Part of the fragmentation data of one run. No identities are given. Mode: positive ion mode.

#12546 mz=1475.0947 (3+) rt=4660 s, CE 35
MZ         abundance
=====================
1458.774   1.00
1446.422   0.56
1380.059   0.41
1452.303   0.39
1236.057   0.36
1339.322   0.36
1421.556   0.31
1928.561   0.29
1374.828   0.28
1313.716   0.27
1223.511   0.27
1271.121   0.26
1276.377   0.25
765.511    0.25

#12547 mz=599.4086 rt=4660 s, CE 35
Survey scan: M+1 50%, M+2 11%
MZ         abundance
=====================
221.178    1.00
582.410    0.80
508.464    0.46
222.172    0.39
392.340    0.34
428.436    0.19
420.393    0.17
391.328    0.14
203.107    0.13
427.353    0.13
507.494    0.12
564.560    0.12
299.310    0.10
419.312    0.10

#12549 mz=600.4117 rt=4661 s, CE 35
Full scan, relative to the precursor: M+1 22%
MZ         abundance
=====================
221.117    1.00
582.478    0.93
222.203    0.50
508.439    0.40
392.288    0.34
420.329    0.24
391.337    0.20
507.139    0.18
428.429    0.15
581.764    0.15
564.527    0.10
204.138    0.10
374.313    0.09
203.174    0.09

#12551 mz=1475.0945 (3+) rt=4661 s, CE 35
MZ         abundance
=====================
1452.385   1.00
1389.942   0.93
1447.026   0.74
1132.487   0.54
1286.536   0.53
1316.885   0.52
1424.411   0.49
1285.585   0.41
1248.042   0.36
1464.836   0.35
1380.249   0.34
1206.034   0.31
1422.757   0.31
1241.198   0.30

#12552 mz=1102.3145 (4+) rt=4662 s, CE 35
MZ         abundance
=====================
1061.586   1.00
1444.545   0.93
1085.359   0.91
1328.620   0.76
1377.257   0.66
1316.836   0.53
1366.068   0.48
941.926    0.46
1070.754   0.46
818.197    0.43
1426.905   0.42
601.557    0.40
1854.282   0.39
1313.921   0.34

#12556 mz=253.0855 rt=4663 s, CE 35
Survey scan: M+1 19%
MZ         abundance
=====================
151.044    1.00
238.019    0.17
235.030    0.14
225.156    0.12
128.961    0.09
197.065    0.06
167.106    0.05
207.099    0.04
211.157    0.04
185.165    0.03
178.985    0.03
217.195    0.03
102.894    0.03
182.081    0.02

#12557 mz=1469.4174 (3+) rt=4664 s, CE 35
MZ         abundance
=====================
1447.253   1.00
1402.366   0.33
1441.428   0.31
1440.678   0.29
1124.378   0.26
1194.419   0.26
1397.209   0.25
880.362    0.22
1487.188   0.19
1058.705   0.09
1244.806   0.07

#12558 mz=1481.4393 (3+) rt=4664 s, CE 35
MZ         abundance
=====================
994.847    1.00
1338.272   0.99
1292.236   0.98
1387.747   0.93
1451.278   0.66
1437.267   0.56
1957.919   0.54
1095.416   0.53
1827.882   0.52
756.397    0.49
1921.190   0.42
1457.263   0.40
1327.403   0.28
1244.633   0.23

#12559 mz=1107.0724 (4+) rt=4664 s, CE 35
MZ         abundance
=====================
1089.487   1.00
1032.258   0.83
984.198    0.48
1062.623   0.44
454.179    0.44
1088.393   0.42
993.001    0.41
1090.711   0.40
686.811    0.34
1003.265   0.32
917.984    0.24
781.148    0.22
682.195    0.22
519.223    0.22

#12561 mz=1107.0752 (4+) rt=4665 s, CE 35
MZ         abundance
=====================
1094.297   1.00
1325.113   0.89
1381.768   0.53
1018.599   0.34
1088.130   0.33
1363.423   0.32
723.472    0.28
722.712    0.26
1224.202   0.25
318.250    0.24
1531.964   0.19
461.422    0.15
1052.093   0.15
1045.989   0.15

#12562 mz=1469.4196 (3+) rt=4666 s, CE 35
MZ         abundance
=====================
1512.604   1.00
813.651    0.96
1154.615   0.64
1471.905   0.61
1440.729   0.47
898.359    0.37
1307.386   0.28
1286.521   0.14

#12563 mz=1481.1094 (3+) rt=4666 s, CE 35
MZ         abundance
=====================
1436.432   1.00
1694.826   0.68
1063.703   0.52
1817.620   0.50
1404.274   0.47
1967.726   0.32
1213.790   0.29
1167.527   0.27

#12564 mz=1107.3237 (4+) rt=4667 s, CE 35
MZ         abundance
=====================
1325.071   1.00
1254.224   0.77
1066.563   0.60
1224.480   0.54
978.647    0.48
355.294    0.34
1088.562   0.33
758.585    0.31
958.739    0.31
696.282    0.22
860.454    0.18

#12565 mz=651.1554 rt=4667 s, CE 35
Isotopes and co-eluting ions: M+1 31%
MZ         abundance
=====================
271.081    1.00
519.148    0.68
433.146    0.05
565.002    0.05
475.194    0.04
403.128    0.02
632.755    0.02
312.935    0.01
607.089    0.01

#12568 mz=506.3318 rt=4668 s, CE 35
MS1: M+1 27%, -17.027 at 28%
MZ         abundance
=====================
488.295    1.00
488.995    0.76
301.017    0.73
471.286    0.55
302.243    0.53
327.068    0.42
333.354    0.39
184.056    0.28
465.175    0.25
309.298    0.24
478.138    0.19
447.388    0.13
175.988    0.12
402.762    0.12

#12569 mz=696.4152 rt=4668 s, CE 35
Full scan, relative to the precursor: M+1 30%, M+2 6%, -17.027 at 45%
MZ         abundance
=====================
678.431    1.00
355.177    0.86
516.581    0.66
668.731    0.46
598.547    0.32
679.390    0.30
651.342    0.25
565.463    0.25
399.258    0.18
647.684    0.18
567.406    0.17
281.021    0.17
603.247    0.16
577.969    0.15

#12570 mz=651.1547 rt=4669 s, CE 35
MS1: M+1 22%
MZ         abundance
=====================
271.147    1.00
519.118    0.67
433.085    0.06
565.021    0.06
475.150    0.04
633.227    0.02
403.121    0.02
607.011    0.01
313.167    0.01
632.329    0.01
501.231    0.01

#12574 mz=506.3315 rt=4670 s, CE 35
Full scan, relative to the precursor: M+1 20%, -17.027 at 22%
MZ         abundance
=====================
488.368    1.00
471.434    0.37
489.342    0.22
302.214    0.22
183.922    0.18
453.415    0.18
479.536    0.16
247.979    0.15
326.828    0.15
398.989    0.13
341.363    0.11
497.073    0.11
376.362    0.10
432.365    0.10

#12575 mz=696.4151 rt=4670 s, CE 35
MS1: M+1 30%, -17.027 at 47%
MZ         abundance
=====================
355.037    1.00
677.987    0.70
337.223    0.45
499.494    0.25
652.068    0.17
624.569    0.16
245.236    0.15
678.602    0.15
516.606    0.14
515.043    0.14
679.489    0.14
583.138    0.12
661.266    0.11
654.876    0.11

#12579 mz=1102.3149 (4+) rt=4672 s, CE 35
MZ         abundance
=====================
1376.776   1.00
1425.873   0.66
1069.362   0.62
1177.774   0.48
1064.788   0.39
1070.108   0.29
1735.321   0.28
1157.275   0.24
1413.855   0.24
1327.849   0.22
1200.377   0.21
1629.053   0.21
1065.793   0.18
1178.676   0.17

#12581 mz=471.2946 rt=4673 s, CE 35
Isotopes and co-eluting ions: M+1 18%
MZ         abundance
=====================
309.316    1.00
453.222    0.37
417.320    0.29
217.138    0.24
435.293    0.21
235.137    0.16
343.250    0.13
325.260    0.11
208.178    0.10
430.087    0.10
361.373    0.08
307.276    0.07
218.047    0.06
259.232    0.05

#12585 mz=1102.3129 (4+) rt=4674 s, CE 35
MZ         abundance
=====================
1376.250   1.00
1425.684   0.85
1028.146   0.83
1413.542   0.71
1064.895   0.69
1066.454   0.66
1069.440   0.64
1537.207   0.62
1628.780   0.57
1442.219   0.57
1735.462   0.55
1326.842   0.55
1268.411   0.54
1311.511   0.46

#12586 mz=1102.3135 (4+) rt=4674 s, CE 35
MZ         abundance
=====================
1376.523   1.00
1065.081   0.52
1177.785   0.39
1425.212   0.32
1028.332   0.31
1734.627   0.30
1069.512   0.30
1735.252   0.24
1414.142   0.23
1268.298   0.22
1219.155   0.21
1301.191   0.21
1318.235   0.19
1361.378   0.18

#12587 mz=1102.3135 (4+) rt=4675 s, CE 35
MZ         abundance
=====================
1425.246   1.00
1064.702   0.69
1255.250   0.60
1205.636   0.49
940.320    0.48
806.894    0.45
1292.043   0.39
678.160    0.33
1392.465   0.30
1007.149   0.29
1442.188   0.29
1357.188   0.24
903.274    0.21
930.809    0.13

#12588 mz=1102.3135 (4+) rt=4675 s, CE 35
MZ         abundance
=====================
1069.472   1.00
1376.660   0.90
1064.955   0.55
1028.427   0.49
1735.193   0.44
1425.572   0.41
1235.506   0.30
1177.788   0.28
1413.743   0.26
1312.290   0.24
1229.002   0.23
1327.599   0.22
1593.592   0.20
1060.748   0.19

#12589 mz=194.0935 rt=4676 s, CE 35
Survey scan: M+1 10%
MZ         abundance
=====================
179.034    1.00
163.013    0.96
164.992    0.74
132.981    0.47
162.047    0.34
146.979    0.33
160.995    0.28
133.981    0.19
143.997    0.15
115.977    0.11
131.007    0.09
130.008    0.07
177.112    0.06
132.000    0.04

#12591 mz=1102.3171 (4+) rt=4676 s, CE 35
MZ         abundance
=====================
1065.154   1.00
1413.507   0.67
1370.147   0.66
1628.875   0.57
1311.528   0.46
1376.758   0.44
1069.448   0.43
1370.845   0.42
1357.039   0.39
1487.134   0.38
1066.430   0.35
1593.114   0.33
659.298    0.31
1414.354   0.29

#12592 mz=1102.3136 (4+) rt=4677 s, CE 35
MZ         abundance
=====================
1376.434   1.00
1069.495   0.99
1064.899   0.85
1413.752   0.65
1425.420   0.64
1370.674   0.46
1593.104   0.44
1327.683   0.44
1268.214   0.41
1177.826   0.36
1808.711   0.36
1735.234   0.33
1487.698   0.32
1200.005   0.30

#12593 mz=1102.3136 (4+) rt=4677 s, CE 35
MZ         abundance
=====================
1048.758   1.00
507.028    1.00
672.450    0.90
1539.239   0.67
1425.819   0.64
1759.042   0.52
938.911    0.46
1278.057   0.43
1028.412   0.41
940.187    0.41
940.893    0.36
509.462    0.34
1084.872   0.34
795.469    0.30

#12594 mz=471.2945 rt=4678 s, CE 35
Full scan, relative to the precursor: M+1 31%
MZ         abundance
=====================
309.313    1.00
453.414    0.37
435.388    0.32
417.307    0.30
217.118    0.23
235.228    0.17
325.183    0.16
208.072    0.15
343.295    0.14
361.361    0.10
430.072    0.08
301.210    0.07
379.313    0.06
233.135    0.06

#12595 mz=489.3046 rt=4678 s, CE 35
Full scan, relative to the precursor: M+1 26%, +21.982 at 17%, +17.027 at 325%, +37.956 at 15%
MZ         abundance
=====================
325.226    1.00
471.367    0.40
251.149    0.18
307.236    0.14
233.040    0.10
215.146    0.09
221.026    0.06
289.291    0.06
453.187    0.06
147.100    0.05
433.110    0.05
269.155    0.04
443.445    0.03
281.079    0.02

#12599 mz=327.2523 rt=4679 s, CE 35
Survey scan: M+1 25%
MZ         abundance
=====================
309.213    1.00
235.122    0.42
217.178    0.20
250.996    0.10
209.139    0.10
212.983    0.06
249.126    0.06
253.044    0.05
291.249    0.05
237.172    0.04
226.971    0.04
175.045    0.04
281.195    0.03
143.049    0.03

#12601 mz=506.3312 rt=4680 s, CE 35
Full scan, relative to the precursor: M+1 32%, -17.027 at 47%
MZ         abundance
=====================
489.530    1.00
195.013    0.42
402.734    0.34
423.186    0.27
488.885    0.25
184.066    0.24
279.267    0.17
236.085    0.16
464.786    0.14
465.852    0.14
448.129    0.14
177.129    0.14
471.460    0.12
328.281    0.12

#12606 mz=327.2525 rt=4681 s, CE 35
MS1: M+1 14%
MZ         abundance
=====================
309.267    1.00
235.197    0.44
217.259    0.22
251.035    0.11
253.149    0.06
249.243    0.06
227.066    0.04
213.169    0.04
281.176    0.03
143.058    0.03
129.018    0.03
209.060    0.03
291.155    0.03
174.881    0.03

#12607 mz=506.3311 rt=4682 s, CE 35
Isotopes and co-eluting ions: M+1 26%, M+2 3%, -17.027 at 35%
MZ         abundance
=====================
489.320    1.00
472.012    0.78
194.915    0.76
447.132    0.61
449.303    0.30
424.916    0.22
461.478    0.17
313.367    0.17
492.224    0.16
294.185    0.16
453.132    0.13
327.036    0.13
307.294    0.12
301.141    0.12

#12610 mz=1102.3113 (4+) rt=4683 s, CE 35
MZ         abundance
=====================
1592.138   1.00
1043.575   0.83
1320.784   0.76
1006.468   0.37
1013.566   0.36
655.161    0.34
493.424    0.31
968.852    0.29
972.556    0.28
1471.468   0.27
857.903    0.22
939.503    0.21
1368.153   0.18
1060.532   0.16

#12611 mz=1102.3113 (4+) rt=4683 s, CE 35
MZ         abundance
=====================
1065.373   1.00
1376.838   0.79
1069.582   0.55
1268.382   0.39
1852.806   0.32
1425.810   0.28
1028.401   0.28
1235.536   0.24
1377.789   0.21
1328.093   0.21
1200.385   0.20
1154.818   0.20
1219.191   0.18
1735.909   0.17

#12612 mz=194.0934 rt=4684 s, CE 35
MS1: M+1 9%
MZ         abundance
=====================
180.089    1.00
164.000    0.84
165.987    0.66
163.128    0.52
133.941    0.41
161.976    0.34
147.950    0.29
164.943    0.19
133.033    0.18
178.957    0.16
135.048    0.15
145.007    0.13
132.017    0.10
116.961    0.09

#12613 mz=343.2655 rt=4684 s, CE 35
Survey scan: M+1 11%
MZ         abundance
=====================
325.190    1.00
314.313    0.03
247.303    0.01
315.384    0.01
297.228    0.01

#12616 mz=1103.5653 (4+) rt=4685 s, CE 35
MZ         abundance
=====================
1069.898   1.00
1065.417   0.38
1425.785   0.31
1376.671   0.30
1151.295   0.28
1736.108   0.21
1735.335   0.20
1487.497   0.18
1178.896   0.18
1157.363   0.18
1066.372   0.16
1301.032   0.15
1371.216   0.15
1991.892   0.15

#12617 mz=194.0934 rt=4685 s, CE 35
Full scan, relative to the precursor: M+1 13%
MZ         abundance
=====================
164.015    1.00
179.990    0.95
166.004    0.70
163.009    0.47
133.979    0.46
148.056    0.36
162.042    0.36
165.039    0.23
133.014    0.19
135.039    0.19
144.953    0.15
131.972    0.11
178.030    0.11
131.016    0.11

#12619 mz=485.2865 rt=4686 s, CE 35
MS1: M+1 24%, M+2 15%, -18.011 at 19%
MZ         abundance
=====================
277.181    1.00
467.201    0.27
283.149    0.14
379.145    0.11
295.224    0.11
367.367    0.10
453.385    0.09
249.251    0.09
476.309    0.08
325.186    0.07
447.137    0.07
458.282    0.06
434.422    0.06
286.912    0.06

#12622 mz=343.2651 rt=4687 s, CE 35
MZ         abundance
=====================
325.180    1.00
307.321    0.03
325.915    0.01
297.093    0.01

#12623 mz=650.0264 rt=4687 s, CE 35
MZ         abundance
=====================
631.328    1.00
271.134    0.27
239.256    0.20
477.283    0.19
435.313    0.19
567.523    0.17
605.195    0.16
343.373    0.16
277.216    0.15
279.331    0.15
632.546    0.15
591.348    0.13
575.112    0.13
577.584    0.13

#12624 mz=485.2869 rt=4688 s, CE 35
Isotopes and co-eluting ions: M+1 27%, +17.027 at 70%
MZ         abundance
=====================
277.060    1.00
467.360    0.32
191.199    0.14
476.750    0.12
345.214    0.12
359.310    0.11
475.776    0.11
453.324    0.11
263.205    0.10
397.061    0.10
241.116    0.10
441.272    0.10
449.399    0.10
323.171    0.09

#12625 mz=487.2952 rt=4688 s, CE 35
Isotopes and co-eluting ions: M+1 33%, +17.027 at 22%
MZ         abundance
=====================
431.204    1.00
375.193    0.31
278.919    0.02
469.280    0.02
389.299    0.02
357.184    0.02
297.677    0.01
398.894    0.01

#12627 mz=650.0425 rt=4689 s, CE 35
MZ         abundance
=====================
630.989    1.00
631.819    0.89
613.378    0.81
271.117    0.70
603.293    0.64
365.168    0.50
616.230    0.40
249.026    0.33
312.690    0.30
533.331    0.30
475.191    0.30
367.068    0.28
213.030    0.23
570.620    0.23

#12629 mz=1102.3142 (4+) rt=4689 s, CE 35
MZ         abundance
=====================
940.273    1.00
1393.122   0.98
1084.385   0.40
966.272    0.35
939.325    0.32
923.454    0.31
967.736    0.25
755.436    0.22
1055.641   0.17
699.787    0.17
972.492    0.16
1298.441   0.15
1538.161   0.14
685.378    0.14

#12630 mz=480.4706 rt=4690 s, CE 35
MZ         abundance
=====================
339.376    1.00
337.293    0.25
338.387    0.22
462.237    0.08

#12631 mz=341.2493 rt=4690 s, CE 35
MZ         abundance
=====================
323.225    1.00
247.303    0.05
305.235    0.04
135.075    0.04
149.035    0.03
120.980    0.03
299.250    0.03
245.281    0.02
310.331    0.02
295.187    0.02
285.225    0.02
147.073    0.02
203.038    0.02
108.984    0.02

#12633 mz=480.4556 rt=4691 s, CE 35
MZ         abundance
=====================
339.393    1.00
337.273    0.24
338.386    0.23
462.199    0.07
463.144    0.01

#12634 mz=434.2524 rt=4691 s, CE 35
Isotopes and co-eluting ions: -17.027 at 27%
MZ         abundance
=====================
272.079    1.00
416.305    0.36
271.150    0.30
376.704    0.09
380.663    0.09
417.096    0.08
393.137    0.07
344.140    0.07
329.739    0.07
230.000    0.06
308.792    0.06
366.733    0.04
432.120    0.04
136.938    0.04

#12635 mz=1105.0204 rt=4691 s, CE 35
MZ         abundance
=====================
942.323    1.00
532.312    0.32
546.240    0.23
654.173    0.20
795.617    0.18
398.286    0.18
625.444    0.16
586.211    0.15
1020.562   0.14
824.677    0.13
797.094    0.11
1065.917   0.11

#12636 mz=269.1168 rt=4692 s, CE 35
MZ         abundance
=====================
251.224    1.00
227.063    0.23
241.228    0.21
209.210    0.16
213.078    0.14
177.090    0.11
222.959    0.09
254.227    0.08
233.195    0.07
186.241    0.07
99.111     0.06
191.095    0.06
205.086    0.06
196.980    0.06

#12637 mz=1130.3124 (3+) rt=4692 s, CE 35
MZ         abundance
=====================
1282.799   1.00
1364.417   0.64
994.133    0.48
1108.338   0.43
1565.718   0.40
1458.886   0.39
1656.069   0.37
1103.503   0.35
1050.698   0.32
958.754    0.31
1356.400   0.31
1111.714   0.29
1085.730   0.29
866.693    0.28

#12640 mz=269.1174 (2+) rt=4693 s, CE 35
MZ         abundance
=====================
251.106    1.00
241.042    0.18
223.132    0.13
209.223    0.09
259.910    0.09
175.140    0.08
254.208    0.08
233.151    0.07
238.908    0.06
213.066    0.06
227.328    0.06
196.826    0.05
122.983    0.05
252.197    0.04

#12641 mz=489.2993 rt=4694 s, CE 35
MZ         abundance
=====================
325.184    1.00
471.290    0.29
251.232    0.21
233.164    0.18
307.292    0.15
433.123    0.15
215.083    0.15
432.236    0.06
221.100    0.05
234.875    0.05
146.975    0.04
479.952    0.04
422.954    0.03
376.245    0.02

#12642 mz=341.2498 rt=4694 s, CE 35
MZ         abundance
=====================
323.224    1.00
247.298    0.04
305.244    0.04
135.060    0.03
121.066    0.03
149.034    0.03
299.116    0.03
147.005    0.02
231.134    0.02
245.095    0.02
160.995    0.02
313.321    0.02
106.935    0.02
169.065    0.02

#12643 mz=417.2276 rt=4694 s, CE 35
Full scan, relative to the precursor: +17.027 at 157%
MZ         abundance
=====================
399.158    1.00
400.186    0.31
360.883    0.20
357.233    0.19
339.245    0.16
371.179    0.15
235.063    0.14
329.165    0.14
382.104    0.14
308.779    0.13
306.937    0.13
385.340    0.12
218.104    0.12
386.091    0.12

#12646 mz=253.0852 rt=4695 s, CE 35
MZ         abundance
=====================
150.949    1.00
238.099    0.13
128.938    0.11
235.193    0.10
224.995    0.07
152.025    0.05
197.127    0.04
184.954    0.03
239.074    0.03
169.077    0.03
167.057    0.03
207.208    0.03
164.963    0.02
157.158    0.02

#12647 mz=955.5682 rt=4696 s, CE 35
MZ         abundance
=====================
477.990    1.00
337.387    0.60
793.151    0.31
478.675    0.14
775.480    0.10
475.477    0.08
421.906    0.06
697.066    0.06
739.210    0.06
495.274    0.04
727.385    0.03
808.362    0.03
851.019    0.02

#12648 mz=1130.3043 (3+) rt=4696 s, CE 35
MZ         abundance
=====================
1070.393   1.00
1283.069   0.95
994.469    0.93
1458.714   0.90
1440.214   0.64
1287.461   0.62
1440.877   0.58
1085.727   0.52
806.335    0.51
1209.096   0.39
1092.867   0.38
1114.917   0.35
961.044    0.34
1398.929   0.33

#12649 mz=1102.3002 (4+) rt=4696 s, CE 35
MZ         abundance
=====================
1212.252   1.00
939.285    0.94
994.608    0.55
940.255    0.39
1028.687   0.34
1083.477   0.33
1390.964   0.29
870.643    0.26
904.418    0.22
644.767    0.20
832.020    0.18
1049.519   0.13

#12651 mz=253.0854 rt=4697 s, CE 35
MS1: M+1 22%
MZ         abundance
=====================
150.960    1.00
238.051    0.16
225.138    0.12
235.096    0.10
128.987    0.08
179.103    0.06
185.095    0.05
196.970    0.04
152.031    0.04
168.936    0.03
166.996    0.03
103.021    0.03
195.031    0.03
207.190    0.03

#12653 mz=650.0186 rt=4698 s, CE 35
MZ         abundance
=====================
631.299    1.00
612.999    0.51
271.103    0.33
532.157    0.31
516.168    0.24
615.933    0.23
437.527    0.22
382.327    0.21
487.537    0.20
520.987    0.20
461.497    0.20
614.583    0.18
435.262    0.18
549.355    0.18

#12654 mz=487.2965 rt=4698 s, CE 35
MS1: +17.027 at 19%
MZ         abundance
=====================
431.246    1.00
375.285    0.47
469.390    0.02

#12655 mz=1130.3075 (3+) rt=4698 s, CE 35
MZ         abundance
=====================
1458.570   1.00
1051.926   0.88
1459.557   0.78
1181.129   0.67
1050.805   0.63
968.059    0.62
1441.195   0.55
1283.362   0.54
1408.210   0.32
994.529    0.30
1365.032   0.30
995.224    0.27
1117.335   0.27
1209.594   0.26

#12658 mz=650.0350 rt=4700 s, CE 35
MZ         abundance
=====================
631.473    1.00
271.092    0.88
487.466    0.53
616.649    0.26
435.246    0.25
630.698    0.24
459.350    0.24
619.393    0.23
532.401    0.23
584.181    0.23
613.859    0.23
516.035    0.21
533.345    0.20
323.234    0.18

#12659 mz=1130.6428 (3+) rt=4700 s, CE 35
MZ         abundance
=====================
1458.623   1.00
994.359    0.71
1283.621   0.69
1050.721   0.53
1364.624   0.43
1209.909   0.36
1076.421   0.35
958.746    0.34
1209.193   0.31
1459.576   0.31
1365.254   0.28
1180.561   0.27
1051.873   0.27
1401.000   0.26

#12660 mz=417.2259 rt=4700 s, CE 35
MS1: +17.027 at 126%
MZ         abundance
=====================
399.334    1.00
297.342    0.42
298.315    0.23
345.991    0.23
335.350    0.17
341.664    0.16
221.140    0.15
326.311    0.13
407.714    0.13
389.384    0.12
282.799    0.11
324.351    0.11
345.169    0.09
222.775    0.09

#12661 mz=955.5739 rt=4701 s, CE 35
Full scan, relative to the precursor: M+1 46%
MZ         abundance
=====================
794.643    1.00
479.247    0.87
478.233    0.82
338.224    0.32
938.606    0.24
887.533    0.21
910.196    0.17
562.188    0.16
920.279    0.16
776.299    0.16
770.128    0.12
625.733    0.11
473.280    0.11
309.016    0.08

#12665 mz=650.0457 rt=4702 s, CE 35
MZ         abundance
=====================
631.277    1.00
271.108    0.60
632.326    0.37
501.404    0.33
593.185    0.28
549.218    0.27
435.417    0.25
603.664    0.24
613.176    0.24
568.184    0.23
561.745    0.23
550.536    0.20
531.254    0.18
453.187    0.17

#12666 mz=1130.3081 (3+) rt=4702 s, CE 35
MZ         abundance
=====================
1458.908   1.00
1364.485   0.62
1282.904   0.52
1050.559   0.44
968.475    0.38
1181.030   0.36
1064.295   0.35
1209.155   0.35
1051.245   0.33
1076.939   0.33
1040.073   0.29
958.567    0.26
1401.360   0.22
1408.390   0.22

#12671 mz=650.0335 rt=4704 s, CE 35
MZ         abundance
=====================
631.425    1.00
270.896    0.48
613.125    0.39
272.160    0.33
487.450    0.21
516.161    0.21
591.561    0.19
632.451    0.19
590.390    0.16
614.031    0.13
495.958    0.13
623.348    0.13
475.255    0.11
410.412    0.11

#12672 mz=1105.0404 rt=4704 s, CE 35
MZ         abundance
=====================
904.556    1.00
1067.496   0.68
819.693    0.49
971.335    0.45
896.997    0.39
879.823    0.39
1048.787   0.33
813.603    0.28

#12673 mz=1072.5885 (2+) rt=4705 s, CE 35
MZ         abundance
=====================
1235.151   1.00
909.728    0.57
1293.004   0.35
908.722    0.21
1025.527   0.13
409.350    0.13
1234.275   0.10
851.828    0.10
844.063    0.10
843.429    0.08
1283.750   0.08
1321.867   0.07
1170.213   0.06
1414.924   0.06

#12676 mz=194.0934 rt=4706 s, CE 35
MZ         abundance
=====================
179.006    1.00
163.052    0.97
164.926    0.73
132.941    0.43
146.956    0.35
161.981    0.32
160.977    0.30
134.078    0.16
143.956    0.14
115.964    0.13
177.156    0.08
131.053    0.08
129.961    0.07
131.941    0.05

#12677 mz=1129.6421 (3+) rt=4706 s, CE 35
MZ         abundance
=====================
994.205    1.00
1282.810   0.80
1070.343   0.64
1209.506   0.63
1408.774   0.55
1064.525   0.55
1112.763   0.47
1286.147   0.43
967.259    0.42
1085.401   0.39
1458.632   0.38
1026.190   0.32
958.389    0.31
1106.050   0.28

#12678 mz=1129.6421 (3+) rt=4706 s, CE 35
MZ         abundance
=====================
1458.911   1.00
1283.111   0.42
1284.083   0.41
1364.731   0.40
1051.430   0.33
959.414    0.30
1459.587   0.28
1118.230   0.25
1209.810   0.23
455.239    0.18
1052.514   0.16
1460.188   0.15
923.306    0.14
1287.054   0.14

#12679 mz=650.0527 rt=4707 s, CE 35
MZ         abundance
=====================
631.324    1.00
632.427    0.51
589.409    0.29
271.057    0.23
531.201    0.23
505.474    0.21
613.232    0.17
321.342    0.16
470.732    0.15
503.603    0.14
567.365    0.14
549.202    0.13
487.378    0.13
296.109    0.12

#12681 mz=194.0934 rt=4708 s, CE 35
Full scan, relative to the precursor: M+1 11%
MZ         abundance
=====================
179.087    1.00
163.013    0.96
165.036    0.69
132.967    0.41
162.007    0.34
146.991    0.34
161.021    0.26
134.074    0.18
144.057    0.15
115.997    0.10
131.047    0.07
129.975    0.07
177.114    0.06
131.977    0.05

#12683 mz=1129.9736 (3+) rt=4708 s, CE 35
MZ         abundance
=====================
1282.857   1.00
994.045    0.65
1209.237   0.57
1458.571   0.45
967.183    0.39
1181.122   0.32
1471.419   0.32
1440.415   0.32
1364.701   0.31
1399.117   0.30
1051.026   0.28
1407.926   0.25
958.530    0.24
1107.236   0.24

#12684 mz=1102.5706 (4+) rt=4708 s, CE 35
MZ         abundance
=====================
1376.129   1.00
1629.263   0.69
1065.206   0.52
1419.904   0.44
1306.071   0.41
1376.847   0.38
1808.815   0.38
1370.851   0.37
1268.343   0.36
1086.675   0.32
1735.114   0.32
1218.926   0.27
614.528    0.25
1113.600   0.25

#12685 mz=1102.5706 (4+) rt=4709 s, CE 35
MZ         abundance
=====================
1413.633   1.00
1328.542   0.55
1065.030   0.50
1207.886   0.49
1069.536   0.46
1376.205   0.45
1620.518   0.40
1084.188   0.33
1075.995   0.31
1028.374   0.30
1619.635   0.28
1371.084   0.27
1425.222   0.24
1177.418   0.23

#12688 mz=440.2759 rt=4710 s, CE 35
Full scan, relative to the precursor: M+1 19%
MZ         abundance
=====================
422.237    1.00
299.351    0.79
268.241    0.05
379.164    0.03
351.386    0.02
314.130    0.02
287.271    0.02
147.055    0.02
311.384    0.02
404.283    0.01
394.221    0.01

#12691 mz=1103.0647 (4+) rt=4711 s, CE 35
MZ         abundance
=====================
1376.470   1.00
1069.453   0.77
1205.872   0.57
1808.764   0.48
1327.466   0.48
1678.325   0.45
1267.622   0.42
1809.417   0.39
1027.565   0.35
1735.154   0.33
1370.620   0.33
940.190    0.30
1062.526   0.27
1414.052   0.26

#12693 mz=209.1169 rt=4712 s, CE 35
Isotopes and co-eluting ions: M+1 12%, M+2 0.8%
MZ         abundance
=====================
168.992    1.00
195.030    0.63
182.118    0.52
168.012    0.46
178.085    0.19
181.077    0.15
179.049    0.08
194.052    0.08
150.133    0.07
163.000    0.06
122.059    0.05
177.055    0.04
180.186    0.03
120.990    0.02

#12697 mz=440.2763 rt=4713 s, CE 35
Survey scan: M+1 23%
MZ         abundance
=====================
422.148    1.00
299.295    0.82
379.345    0.03
364.119    0.02
425.267    0.02
268.180    0.02
207.972    0.01
403.139    0.01
362.219    0.01
281.220    0.01
338.010    0.01
382.256    0.01
309.133    0.01
393.983    0.01

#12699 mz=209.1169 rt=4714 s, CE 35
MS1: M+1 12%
MZ         abundance
=====================
169.013    1.00
195.163    0.71
182.110    0.53
168.038    0.39
178.187    0.21
181.013    0.13
194.176    0.13
179.125    0.07
150.114    0.05
179.969    0.04
163.079    0.03
177.084    0.02
149.038    0.02
192.057    0.02

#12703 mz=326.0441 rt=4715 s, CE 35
MZ         abundance
=====================
208.159    1.00
269.100    0.46
268.134    0.11
270.139    0.07
307.195    0.03
308.228    0.03
310.175    0.02
298.310    0.02
213.098    0.02

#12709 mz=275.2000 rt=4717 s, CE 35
MZ         abundance
=====================
257.229    1.00
173.070    0.35
239.274    0.28
191.060    0.17
183.111    0.15
217.243    0.15
265.984    0.12
201.118    0.11
215.221    0.11
247.095    0.10
219.099    0.10
175.009    0.10
213.150    0.08
199.064    0.08

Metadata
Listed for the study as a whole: Petroselinum crispum, blank sample
Instrument: LTQ-FT (Thermo Fisher Scientific)
This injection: organism: Petroselinum crispum; cultivar: Paramount; treatment: greenhouse grown, 34S labeled
Dataset: LC-MS analysis of parsley
Repository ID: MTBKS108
